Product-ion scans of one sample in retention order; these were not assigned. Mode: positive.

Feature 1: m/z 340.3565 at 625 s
strong (>30%): 340.356
weak (<5%): 135.012 172.116 248.204 271.080 278.795 302.082 338.198 338.333

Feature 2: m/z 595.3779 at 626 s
strong (>30%): 595.379
medium (5-30%): 111.040 158.966 174.130 184.886 185.205 226.944 228.954 248.207 252.885 310.304 320.859 341.205 362.926 388.850 393.209 410.273 456.842 492.533 509.267 524.849 525.285 529.400 531.417 591.586 593.282 593.344 593.436

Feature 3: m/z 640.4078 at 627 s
strong (>30%): 129.992 245.094 283.263 323.129 569.319 570.322 640.415
medium (5-30%): 169.121 177.092 223.099 255.220 279.184 281.964 298.959 301.145 313.278 324.314 336.925 358.213 397.252 437.198 437.220 451.288 460.296 535.899 622.397 638.347 638.719

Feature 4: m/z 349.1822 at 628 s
strong (>30%): 349.183
medium (5-30%): 66.073 96.059 169.095 197.200 218.171 219.897 273.151 331.142 347.131 347.176
weak (<5%): 347.258

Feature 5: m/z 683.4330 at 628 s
strong (>30%): 593.277 681.329 683.433
medium (5-30%): 147.994 209.038 226.952 289.151 329.163 339.161 414.772 452.215 453.219 480.250 503.236 504.248 515.887 527.206 530.481 541.225 545.186 594.269 594.325 597.332 599.289 607.281 609.305 613.348 662.983

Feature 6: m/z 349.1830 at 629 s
strong (>30%): 349.184
medium (5-30%): 102.091 138.035 175.032 235.105 279.058 281.914 347.169
weak (<5%): 325.674 347.122 347.243

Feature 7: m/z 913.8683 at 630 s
strong (>30%): 494.564 495.569
medium (5-30%): 226.957 229.081 427.322 496.571 496.739 498.903 531.215 702.861 846.840
weak (<5%): 158.959 185.923 265.953 354.891 362.924 396.868 438.501 441.291 478.949 481.558 494.501 511.332 517.348 523.616 543.798 729.507 756.927

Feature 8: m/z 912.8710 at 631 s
strong (>30%): 494.566 495.569
medium (5-30%): 206.986 226.952 320.872 362.921 430.917 442.299 483.114 496.568 510.559 522.603
weak (<5%): 243.927 286.151 339.275 371.216 491.325 492.545 494.475 498.259 506.685 514.921 525.297 663.851 843.838 845.336 863.832 910.451

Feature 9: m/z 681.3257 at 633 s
strong (>30%): 549.286 593.275 594.279 681.329
medium (5-30%): 204.109 226.952 261.113 355.191 465.230 467.229 480.253 481.259 503.240 503.317 507.298 546.745 550.294 575.272 597.327 607.291 608.323 613.346 615.372 649.298 649.382 650.305 664.481 677.534

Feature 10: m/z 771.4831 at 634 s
strong (>30%): 226.952 498.900 771.486
medium (5-30%): 158.965 159.977 242.924 252.883 270.870 292.965 294.935 295.188 348.933 362.928 363.935 430.914 441.299 469.933 499.878 566.884 634.882 636.066 636.955 665.410 693.443 702.850 707.258 731.201 769.491

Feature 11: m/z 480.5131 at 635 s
strong (>30%): 441.295 480.514
medium (5-30%): 140.157 165.133 199.099 226.950 228.232 256.264 257.263 298.328 307.900 315.159 362.342 375.206 442.298 443.300 465.349 478.801
weak (<5%): 202.900 229.238 284.302 348.921 364.900 415.308 439.224 477.290

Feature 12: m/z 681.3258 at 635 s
strong (>30%): 503.248 549.278 593.275 595.285 677.502 679.469 681.325
medium (5-30%): 119.088 156.037 158.971 257.125 262.127 271.090 297.290 305.214 347.169 366.407 466.242 476.941 495.254 504.241 516.883 548.953 549.316 556.293 594.342 613.342 679.584

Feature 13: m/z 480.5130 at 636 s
strong (>30%): 441.297 480.518
medium (5-30%): 228.229 229.238 256.264 439.299 442.299 477.239 477.312 478.316
weak (<5%): 134.121 149.095 166.094 208.170 242.260 242.282 245.066 284.296 314.660 339.663 411.976 433.797 436.517 440.480 441.115 444.772 460.203 478.832

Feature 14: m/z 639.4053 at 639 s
strong (>30%): 639.409
medium (5-30%): 129.997 156.077 163.145 166.091 195.143 206.116 229.189 283.263 294.937 295.186 311.294 311.884 319.227 363.930 369.852 375.203 397.281 419.932 458.322 462.242 502.357 553.289 569.310 596.423 605.777 637.036 637.342

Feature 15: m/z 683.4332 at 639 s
strong (>30%): 683.432
medium (5-30%): 158.963 206.997 217.123 226.949 228.019 264.129 283.075 287.165 309.166 311.301 327.228 362.941 404.793 420.826 439.704 442.341 444.860 481.881 558.554 593.256 594.291 597.328 613.344 679.474 680.366 681.373 681.903

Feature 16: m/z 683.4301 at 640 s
strong (>30%): 683.433
medium (5-30%): 155.106 158.967 189.085 225.080 226.952 242.933 245.113 267.120 269.225 278.935 311.157 412.874 456.832 499.240 503.317 527.796 545.448 559.269 613.379 614.331 645.331 654.444 674.203 680.553 681.314 681.358 681.428

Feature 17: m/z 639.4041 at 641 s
strong (>30%): 639.406
medium (5-30%): 164.998 188.085 198.990 200.949 225.902 226.957 243.126 260.124 265.971 284.823 297.098 363.196 386.278 430.906 442.873 463.779 466.368 475.207 489.227 540.976 546.624 569.310 570.328 573.397 619.378 634.828 637.202

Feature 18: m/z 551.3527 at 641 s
strong (>30%): 551.353
medium (5-30%): 130.161 134.998 166.094 184.905 223.099 279.231 280.900 287.145 288.141 395.692 406.907 434.378 442.307 468.174 481.268 482.271 482.533 483.281 514.370 528.019 528.499 536.993 547.257 548.440 549.154 549.347 549.481

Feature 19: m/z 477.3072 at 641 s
strong (>30%): 141.129 142.117 158.962 210.121 226.948 228.233 256.268 257.268 261.117 284.292 343.113 382.416 441.274 441.316 459.296 474.348 475.151 477.308
medium (5-30%): 135.003 228.272 270.979 316.268 344.220 388.986 409.211 437.287 474.438 475.278

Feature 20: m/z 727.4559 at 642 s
strong (>30%): 727.459
medium (5-30%): 117.091 158.968 159.113 226.954 244.126 252.879 253.880 266.967 270.972 290.911 320.869 349.063 372.874 407.288 425.202 522.349 523.482 524.843 592.813 592.866 605.395 615.841 642.508 656.089 658.361 714.841 725.419

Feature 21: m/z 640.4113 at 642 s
strong (>30%): 640.416
medium (5-30%): 117.066 158.960 171.045 171.063 216.926 222.166 226.949 227.953 229.093 272.192 283.268 327.822 337.170 340.185 362.918 371.163 493.572 540.887 569.320 570.316 570.950 585.498 623.386 637.401 637.528 638.609 638.680

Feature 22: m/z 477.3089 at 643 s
strong (>30%): 256.263 284.291 459.278 477.307
medium (5-30%): 109.100 124.087 129.984 133.086 147.194 166.050 184.888 200.201 211.103 213.100 221.115 228.236 270.287 272.951 311.287 312.338 334.748 362.945 373.208 431.326 460.280 474.317 475.264 475.296

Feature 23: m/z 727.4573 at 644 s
strong (>30%): 727.461
medium (5-30%): 165.087 216.926 226.954 236.129 244.001 252.874 295.152 311.192 320.856 346.961 362.924 364.931 393.047 431.239 433.022 498.910 514.699 524.829 533.378 558.775 570.027 584.382 591.524 648.418 685.439 686.434 722.123

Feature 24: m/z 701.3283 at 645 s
strong (>30%): 226.950 430.914 701.329
medium (5-30%): 158.964 275.168 285.078 294.936 299.921 341.129 359.862 362.925 431.910 484.233 498.900 509.207 541.222 542.225 556.245 566.890 575.415 585.292 656.296 657.309 658.302 664.430 682.637 698.448 698.631

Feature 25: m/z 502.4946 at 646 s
strong (>30%): 502.496
medium (5-30%): 226.951 227.960 500.521
weak (<5%): 133.086 148.084 158.962 162.997 165.016 175.009 184.885 210.133 247.900 260.169 300.987 317.094 318.875 320.866 322.868 333.217 388.848 411.278 415.276 424.451 454.848 483.403 494.099 500.360

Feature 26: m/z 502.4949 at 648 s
strong (>30%): 502.496
medium (5-30%): 184.892 217.105 226.957 299.917 320.869 388.854 437.238 457.272 467.327 500.495 500.527
weak (<5%): 129.997 132.989 158.964 183.182 229.072 252.866 265.259 289.135 295.974 311.199 335.134 427.285 441.315 488.292 500.317 500.357

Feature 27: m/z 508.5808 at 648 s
strong (>30%): 508.580
medium (5-30%): 107.081 127.036 144.077 155.067 158.961 177.108 184.889 186.114 194.984 198.981 230.113 242.281 256.301 301.979 332.825 346.791 352.388 381.185 439.150 441.293 442.161 453.779 492.545 504.188 505.325 506.519 506.567

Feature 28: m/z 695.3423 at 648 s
strong (>30%): 593.276 594.279 695.345
medium (5-30%): 158.960 200.960 218.921 226.952 284.806 313.102 448.288 480.255 493.224 498.909 501.925 503.244 504.244 505.246 548.240 549.285 550.287 565.301 575.269 594.437 649.299 661.226 693.250 693.338 693.475

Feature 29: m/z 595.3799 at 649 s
strong (>30%): 595.383
medium (5-30%): 173.076 184.889 185.890 199.094 205.094 215.092 226.951 252.877 292.229 295.190 320.864 324.942 325.060 362.921 390.860 399.255 468.368 525.283 526.293 547.336 550.245 551.394 551.511 591.437 592.297 592.349 593.275

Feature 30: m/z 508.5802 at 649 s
strong (>30%): 508.578
medium (5-30%): 50.066 122.093 167.106 169.000 200.111 226.955 242.288 262.911 268.331 270.307 282.322 304.995 331.175 353.809 381.183 392.117 437.243 438.261 441.295 443.254 465.787 471.345 503.223 505.352 506.358 506.514 507.047

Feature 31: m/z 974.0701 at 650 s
strong (>30%): 494.567 495.568
medium (5-30%): 139.040 174.937 226.952 273.082 321.864 362.927 430.916 496.572 502.500 566.894 634.880 651.935 702.849 838.845 839.836 955.241
weak (<5%): 311.666 414.769 494.453 495.356 587.383 656.864 702.908 717.276 771.863 943.766

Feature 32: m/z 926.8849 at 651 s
strong (>30%): 494.566 495.567
medium (5-30%): 156.991 226.952 243.930 265.969 362.927 442.305 443.308 455.303 496.572 509.589 859.535 922.008 923.010 924.019
weak (<5%): 320.865 354.899 420.177 453.863 493.175 508.563 538.382 719.657 719.858 728.814 757.875 839.034

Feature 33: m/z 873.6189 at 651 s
strong (>30%): 438.502 439.508 441.297 455.312
medium (5-30%): 129.993 158.965 226.952 330.172 362.926 387.135 430.916 440.509 442.301 443.307 451.323 455.365 456.317 469.928 469.972 472.815 508.582 566.885 567.906 605.892 620.775 634.877 702.872 871.587

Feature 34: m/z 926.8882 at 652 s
strong (>30%): 494.566 495.569
medium (5-30%): 158.965 226.950 320.865 430.915 496.575 508.579 510.554 923.016
weak (<5%): 494.749 522.600 566.896 922.010

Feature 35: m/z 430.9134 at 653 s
strong (>30%): 226.952
medium (5-30%): 95.084 141.162 149.022 150.026 158.966 184.882 226.923 226.984 239.080 259.069 259.232 293.176 294.942 296.868 311.292 320.857 363.298 370.074 390.365 415.253 415.369 416.253 428.223 428.339 429.177 429.255 429.316

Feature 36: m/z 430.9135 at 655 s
strong (>30%): 226.952
medium (5-30%): 149.027 158.964 189.011 227.963 320.859 362.928 415.257 429.324
weak (<5%): 90.974 144.100 253.161 313.144 363.169 365.121

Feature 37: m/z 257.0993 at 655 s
strong (>30%): 257.101
medium (5-30%): 81.959 160.804 177.105 182.945 196.164 255.132

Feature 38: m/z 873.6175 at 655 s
strong (>30%): 226.951 438.504 441.297 442.302 455.317
medium (5-30%): 158.961 197.973 257.965 265.959 301.211 362.928 401.928 430.907 430.955 431.926 439.349 439.509 456.317 456.838 472.127 495.565 498.896 537.846 566.884 641.958 665.836 674.797 741.761

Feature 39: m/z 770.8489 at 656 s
strong (>30%): 226.953 566.887
medium (5-30%): 158.965 174.943 253.009 271.136 291.244 292.978 294.937 335.258 362.926 430.915 439.470 494.546 495.575 498.902 499.910 522.627 538.701 567.894 634.879 635.018 652.556 702.862 703.866 713.970 767.540 770.843

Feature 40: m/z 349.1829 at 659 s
strong (>30%): 349.184
medium (5-30%): 214.981 282.898 347.166
weak (<5%): 160.136 182.117 239.019 287.145 312.320 316.236 347.119 347.245

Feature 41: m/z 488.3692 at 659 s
strong (>30%): 488.371
medium (5-30%): 485.288 485.366 485.796 486.369
weak (<5%): 217.114 222.894 226.952 284.817 289.094 297.104 303.100 329.182 350.824 351.066 395.228 428.335 433.333 445.334 456.232 480.418 486.299 486.399 486.509 486.804

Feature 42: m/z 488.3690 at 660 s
strong (>30%): 488.371
medium (5-30%): 485.290 485.791
weak (<5%): 111.116 112.087 115.080 127.151 147.997 176.113 226.949 261.136 277.700 336.078 352.908 386.939 389.221 406.348 410.733 435.303 445.339 447.336 455.314 472.283 475.515 482.515 485.349 486.297 486.501

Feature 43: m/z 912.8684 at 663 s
strong (>30%): 226.952 494.566 495.566
medium (5-30%): 165.021 200.948 228.954 265.957 294.947 300.969 301.193 311.286 329.098 353.977 362.923 404.893 422.890 438.511 447.811 455.311 496.571 498.923 506.966 507.289 522.585 637.854 832.715 867.513 910.614

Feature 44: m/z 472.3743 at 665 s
strong (>30%): 472.377
medium (5-30%): 139.100 173.079 213.100 226.949 251.050 265.962 269.941 270.982 299.111 307.116 363.175 390.375 405.342 406.204 419.234 420.249 425.165 430.397 432.337 433.168 441.774 459.277 469.283 469.321 469.367 470.323 470.796

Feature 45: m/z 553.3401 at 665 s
strong (>30%): 497.280 551.353
medium (5-30%): 441.213 498.280 499.289 550.627 551.836
weak (<5%): 442.224 482.269 551.620

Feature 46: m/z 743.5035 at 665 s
strong (>30%): 743.506
medium (5-30%): 155.025 173.076 175.137 200.974 205.040 217.100 226.949 252.879 265.973 283.129 289.148 301.063 312.204 352.907 362.919 401.936 430.918 469.921 470.947 473.815 478.371 485.291 537.916 545.405 559.387 649.971 741.451

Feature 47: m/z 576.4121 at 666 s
strong (>30%): 307.109 363.173 364.177 475.297 476.294 520.354
medium (5-30%): 140.091 156.988 200.949 226.949 251.182 257.907 260.166 289.037 304.980 308.111 323.336 392.886 419.233 477.310 507.308 520.286 521.290 521.357 522.365 573.336 573.421 574.628

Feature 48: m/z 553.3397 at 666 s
strong (>30%): 497.279 498.281
medium (5-30%): 441.215 499.286 551.353

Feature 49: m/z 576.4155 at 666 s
strong (>30%): 307.109 363.172 364.175 475.297 476.304 520.354
medium (5-30%): 158.960 196.111 200.951 203.036 226.954 236.986 251.046 308.114 309.327 419.225 420.226 422.935 441.309 442.306 474.712 477.303 490.315 495.573 521.357 565.882 573.341 574.458

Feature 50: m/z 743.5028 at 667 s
strong (>30%): 743.507
medium (5-30%): 135.003 140.072 158.025 158.965 189.088 197.974 200.948 297.170 335.120 401.934 405.206 469.928 540.917 549.345 611.428 661.473 676.913 726.537 741.489
weak (<5%): 197.018 217.103 226.948 265.992 430.223 534.303 557.350 609.889

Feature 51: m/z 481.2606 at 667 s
strong (>30%): 481.262
medium (5-30%): 111.114 148.955 153.130 184.891 188.060 209.752 222.119 224.976 242.918 257.304 316.286 345.906 363.184 434.457 441.293 442.293 443.748 448.381 463.265 465.522 467.399 478.314 478.501 479.233 479.300 479.353 479.412

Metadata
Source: Cyanobacteria
Instrument: maXis
Preparation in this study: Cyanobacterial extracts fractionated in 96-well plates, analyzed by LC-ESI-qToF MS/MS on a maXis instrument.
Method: LC-ESI-qToF MS/MS, maXis
Study: Cyanobacteria
Accession: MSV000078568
